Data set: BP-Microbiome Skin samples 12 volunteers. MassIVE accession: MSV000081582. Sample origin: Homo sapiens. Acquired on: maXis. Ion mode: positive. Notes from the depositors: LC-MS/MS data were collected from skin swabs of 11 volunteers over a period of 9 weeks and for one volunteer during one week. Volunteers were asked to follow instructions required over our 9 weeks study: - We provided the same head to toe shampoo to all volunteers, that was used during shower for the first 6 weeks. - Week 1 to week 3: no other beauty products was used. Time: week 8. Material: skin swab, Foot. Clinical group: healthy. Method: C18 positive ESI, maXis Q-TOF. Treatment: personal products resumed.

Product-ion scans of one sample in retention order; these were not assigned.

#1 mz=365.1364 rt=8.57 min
158.964 31
219.119 4
226.947 44
258.851 19
259.053 39
289.244 7
290.273 30
302.034 4
308.903 26
316.839 4
344.203 42
349.296 42
349.338 39
351.268 33
363.171 25
365.134 100

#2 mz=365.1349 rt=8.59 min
89.059 24
90.975 16
151.096 21
151.157 26
158.964 15
213.035 25
250.854 20
265.032 24
265.997 17
296.871 21
305.839 9
310.694 36
318.983 13
320.857 20
347.311 20
349.285 13
351.231 18
365.132 100

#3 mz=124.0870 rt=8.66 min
78.913 24
124.089 100

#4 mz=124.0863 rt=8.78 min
107.058 29
124.087 100

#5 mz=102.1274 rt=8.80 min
83.831 27
102.127 100

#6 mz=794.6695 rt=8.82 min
115.077 29
165.118 30
177.112 29
199.132 25
244.081 31
255.232 100
267.169 25
269.245 43
270.254 24
270.278 24
283.264 57
284.263 33
329.251 25
453.182 32
465.384 28
606.451 25
608.400 26
621.434 26
638.965 30
757.517 27
791.501 25
794.662 66

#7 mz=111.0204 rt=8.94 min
80.994 45
98.515 41
98.959 36
99.512 41
100.514 55
108.516 82
109.519 100

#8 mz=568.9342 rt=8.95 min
115.073 36
115.112 77
117.091 66
173.154 62
191.175 43
205.111 33
218.184 38
226.873 35
244.839 33
263.238 76
264.269 34
265.223 33
267.286 38
272.203 41
280.267 43
281.294 37
289.238 48
527.999 34
534.495 52
552.493 100
553.507 35
561.669 38

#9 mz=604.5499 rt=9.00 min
90.979 24
130.164 24
137.104 22
171.116 25
173.150 23
195.000 25
211.995 19
239.063 19
241.215 34
254.935 19
255.234 82
269.245 100
270.252 19
277.171 18
315.256 18
367.190 18
422.346 20
447.303 18
491.242 23
602.450 19
602.497 19
604.558 34

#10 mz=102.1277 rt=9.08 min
102.074 17
102.129 100
102.149 18

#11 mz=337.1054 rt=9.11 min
80.951 15
132.985 18
136.119 26
141.163 20
185.885 18
191.898 23
217.005 19
257.258 26
267.094 16
337.108 100

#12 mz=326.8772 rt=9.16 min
90.977 100
107.973 31
113.066 34
120.986 26
154.971 36
158.003 8
158.964 70
162.908 29
258.931 23
261.895 30
282.839 21
284.819 35
288.845 29
325.277 21

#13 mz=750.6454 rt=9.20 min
97.103 12
233.174 10
240.008 10
253.259 9
255.183 13
255.231 86
256.232 11
269.248 39
270.249 32
283.264 97
284.267 16
298.283 11
357.221 10
367.762 10
373.921 13
379.953 10
404.754 10
418.820 12
569.915 11
579.408 10
706.643 10
750.644 100

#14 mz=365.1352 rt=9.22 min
90.976 50
140.102 5
158.970 55
184.810 5
184.889 45
200.035 46
216.920 47
226.952 90
227.127 51
263.042 38
296.867 66
298.860 67
299.125 31
301.112 23
342.056 39
347.311 58
351.376 5
360.743 19
363.360 32
365.136 100

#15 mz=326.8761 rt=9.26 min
90.979 24
158.960 100
172.136 29
173.150 16
184.880 25
190.905 16
208.915 22
233.186 19
233.927 33
265.255 21
279.901 28
281.067 16
282.846 14
282.886 28
283.284 13
293.200 19
300.884 13
302.684 21
310.228 19
325.234 19
325.266 20

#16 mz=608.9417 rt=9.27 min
81.032 53
91.979 55
115.110 50
116.116 52
160.124 55
173.153 100
175.133 51
185.137 50
226.948 73
258.212 59
260.228 51
266.860 57
274.889 52
291.215 59
357.773 57
426.803 59
438.383 55
541.421 67
600.424 53
605.427 57
606.958 50
608.951 57

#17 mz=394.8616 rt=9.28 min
90.974 55
99.115 51
115.966 24
150.027 62
158.960 97
158.996 32
184.886 40
191.070 55
216.095 6
226.948 100
226.974 44
227.274 18
251.166 44
253.876 30
271.164 26
295.242 59
296.247 69
296.791 43
352.185 31
377.338 57

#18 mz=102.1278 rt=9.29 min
86.967 25
88.492 13
102.128 100

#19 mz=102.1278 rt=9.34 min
86.543 33
102.127 100

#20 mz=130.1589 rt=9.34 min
97.009 21
100.018 8
111.022 47
116.973 10
120.026 15
130.161 100

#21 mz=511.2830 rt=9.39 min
133.086 27
135.008 15
142.878 12
142.938 100
144.936 24
158.967 14
160.953 18
177.108 14
192.902 14
204.929 21
205.085 13
226.950 13
228.886 12
250.961 13
264.265 12
276.817 19
296.877 12
348.825 13
371.239 16
422.248 13
447.761 15
511.281 33

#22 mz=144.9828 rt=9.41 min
103.956 54
109.932 13
121.968 100
122.139 11
122.970 16
143.156 9
144.981 50

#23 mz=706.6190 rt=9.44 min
179.125 17
183.133 18
186.873 22
187.120 18
190.906 18
226.950 32
255.231 50
269.246 58
276.715 19
283.264 34
284.268 42
290.873 18
298.743 23
299.269 23
300.915 25
310.179 21
381.186 21
418.332 22
570.675 23
607.388 18
662.965 18
706.619 100

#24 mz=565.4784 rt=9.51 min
121.101 32
133.088 27
151.025 37
181.051 31
192.943 39
200.896 28
226.951 51
231.888 29
246.887 43
251.118 33
275.192 28
284.879 35
352.838 39
364.198 29
429.138 34
521.414 31
549.551 29
551.351 29
562.384 35
563.422 46
563.776 33
565.480 100

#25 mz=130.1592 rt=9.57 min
84.031 10
98.957 19
111.020 58
116.974 16
120.028 19
130.161 100

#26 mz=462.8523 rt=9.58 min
100.937 31
102.902 40
107.970 45
139.001 36
158.964 100
171.134 43
184.886 40
226.897 49
226.956 76
240.967 37
252.874 44
254.872 32
282.810 35
292.044 39
296.860 35
307.103 35
350.799 32
351.198 40
393.783 35
395.015 41
415.799 35
431.085 31

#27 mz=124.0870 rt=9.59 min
75.996 9
105.957 6
124.089 100

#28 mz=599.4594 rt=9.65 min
90.981 51
125.058 33
158.966 44
177.112 66
199.094 35
226.953 100
231.199 30
244.852 37
264.871 38
267.156 38
276.830 29
281.240 34
317.175 39
350.881 29
362.926 54
385.171 39
420.795 50
473.334 29
480.201 32
561.499 35
562.531 30
586.540 31

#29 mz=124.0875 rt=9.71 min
123.092 10
123.971 13
124.009 11
124.035 13
124.086 100

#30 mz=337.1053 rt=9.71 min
107.970 34
133.081 33
153.128 32
191.092 37
202.953 33
208.912 26
269.067 21
297.028 30
317.214 49
319.282 39
337.108 100

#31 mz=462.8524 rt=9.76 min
90.985 29
98.987 24
126.139 20
127.146 26
132.990 27
134.957 20
158.964 23
184.892 30
185.890 48
200.871 33
213.134 22
226.185 21
226.952 100
247.240 24
256.968 20
282.860 44
300.802 25
325.898 21
332.071 19
336.804 30
397.084 19
446.307 33

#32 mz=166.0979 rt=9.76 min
109.053 29
120.080 33
124.086 100
124.113 11
125.094 29
126.018 36
126.089 26
148.081 22
151.101 27
157.803 34
166.100 97

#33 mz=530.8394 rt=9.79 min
131.107 29
140.067 27
143.092 37
158.967 42
161.056 27
190.903 24
192.899 29
200.947 18
205.193 28
206.903 24
209.125 38
218.934 19
226.952 100
227.961 24
250.858 45
256.232 19
283.278 30
284.259 19
294.935 22
296.864 22
465.222 25
528.877 33

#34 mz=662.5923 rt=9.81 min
109.138 8
113.132 8
115.090 10
115.111 8
177.112 8
184.887 8
225.190 8
252.873 7
253.864 7
255.232 23
255.266 9
256.235 12
269.246 16
270.248 12
283.263 100
284.268 26
286.802 8
308.278 7
336.811 7
492.415 8
596.753 8
662.589 74

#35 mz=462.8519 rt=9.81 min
90.979 51
90.995 33
99.114 31
113.130 28
116.994 31
158.963 92
165.931 18
178.050 20
226.792 31
226.951 100
239.149 44
268.946 22
292.023 19
294.942 27
297.878 24
328.948 37
347.871 19
349.802 27
396.993 34
445.119 29
447.387 19
455.764 35

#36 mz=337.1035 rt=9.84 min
132.985 29
151.096 25
170.962 41
190.905 29
200.862 12
216.923 16
241.139 30
252.880 25
293.169 28
293.213 29
294.201 24
296.152 19
299.235 3
300.805 29
319.267 19
320.224 25
335.131 37
335.197 25
335.230 27
337.104 100

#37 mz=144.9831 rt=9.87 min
103.955 47
109.036 11
121.967 84
122.962 10
123.964 9
131.963 20
144.981 100

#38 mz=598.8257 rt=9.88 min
90.976 29
166.944 41
185.893 30
192.894 28
197.021 28
213.003 28
226.953 100
278.225 32
294.938 27
326.921 40
337.855 40
346.790 31
362.932 72
367.319 36
394.916 35
421.775 43
430.940 48
443.736 30
460.918 38
484.786 28
535.627 29
566.475 30

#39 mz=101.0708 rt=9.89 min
86.604 13
101.071 100

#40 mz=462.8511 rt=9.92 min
85.101 50
90.977 41
113.136 44
120.987 48
123.938 39
158.963 67
158.996 38
169.005 42
176.979 29
200.952 29
226.955 100
226.986 46
242.964 34
252.880 30
295.092 31
348.862 30
361.211 48
410.791 37
414.774 35
417.787 37
423.156 36
448.173 31

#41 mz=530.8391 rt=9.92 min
158.964 50
159.971 23
226.953 100
227.001 23
227.955 20
255.091 20
255.224 30
271.223 26
283.097 24
294.942 19
303.861 21
308.882 26
336.928 27
347.801 29
362.927 22
402.804 21
403.263 22
414.838 30
422.882 19
470.777 23
511.381 30
529.215 28

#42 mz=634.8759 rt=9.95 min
158.965 54
189.108 35
205.105 27
226.952 100
227.949 28
231.196 28
234.923 30
238.909 26
295.940 28
330.395 39
362.841 26
362.926 28
363.929 36
430.911 50
456.991 33
463.268 26
490.881 26
498.809 30
564.698 27
609.760 32
632.765 44
632.850 37

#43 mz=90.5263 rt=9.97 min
79.017 54
80.896 6
87.006 10
87.909 14
88.004 25
88.023 100
88.103 6
89.022 21

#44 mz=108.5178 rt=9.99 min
84.947 17
86.007 38
87.005 89
89.941 12
90.946 52
92.002 14
95.011 20
96.009 100
96.935 13
97.011 21
97.031 21
97.068 16
98.014 86
99.016 23
99.966 9
105.019 25
